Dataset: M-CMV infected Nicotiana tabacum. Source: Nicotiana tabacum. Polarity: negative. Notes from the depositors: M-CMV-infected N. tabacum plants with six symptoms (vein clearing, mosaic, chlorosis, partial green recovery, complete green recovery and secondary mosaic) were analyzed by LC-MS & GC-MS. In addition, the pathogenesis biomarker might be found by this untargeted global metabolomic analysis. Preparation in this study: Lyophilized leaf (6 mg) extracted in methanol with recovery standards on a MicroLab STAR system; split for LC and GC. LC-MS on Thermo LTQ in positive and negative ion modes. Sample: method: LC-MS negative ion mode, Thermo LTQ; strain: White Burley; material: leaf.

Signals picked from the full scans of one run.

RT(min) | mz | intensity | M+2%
0.74 | 460.7 | 2.3e3 | -
0.74 | 241.0 | 2.2e3 | -
0.74 | 438.9 | 1.9e3 | -
0.74 | 495.0 | 1.8e3 | -
0.74 | 576.9 | 1.7e3 | -
0.74 | 550.0 | 1.7e3 | -
0.74 | 476.9 | 1.7e3 | -
0.74 | 352.0 | 1.7e3 | -
0.74 | 462.0 | 1.6e3 | -
0.74 | 459.0 | 1.4e3 | -
0.74 | 558.9 | 1.3e3 | -
0.74 | 380.9 | 1.2e3 | -
0.74 | 430.0 | 1.0e3 | -
0.74 | 467.9 | 9.2e2 | -
0.74 | 599.0 | 8.5e2 | -
0.74 | 609.1 | 7.9e2 | -
0.74 | 430.9 | 7.3e2 | -
0.74 | 635.0 | 7.2e2 | -
0.75 | 492.8 | 3.7e3 | -
0.75 | 438.2 | 3.2e3 | -
0.75 | 536.8 | 2.9e3 | -
0.75 | 534.9 | 2.3e3 | -
0.75 | 552.8 | 2.1e3 | -
0.75 | 172.2 | 2.0e3 | -
0.75 | 86.2 | 1.7e3 | -
0.75 | 432.8 | 1.3e3 | -
0.75 | 660.9 | 1.0e3 | -
0.75 | 640.0 | 1.0e3 | -
0.75 | 689.9 | 9.9e2 | -
0.75 | 547.7 | 8.8e2 | -
0.75 | 596.7 | 8.2e2 | -
0.75 | 779.0 | 6.0e2 | -
0.76 | 274.9 | 3.1e3 | -
0.76 | 461.1 | 2.4e3 | -
0.76 | 478.1 | 2.3e3 | -
0.76 | 290.3 | 1.9e3 | -
0.76 | 514.8 | 1.5e3 | -
0.76 | 513.1 | 1.2e3 | -
0.76 | 596.0 | 1.1e3 | -
0.76 | 475.1 | 9.8e2 | -
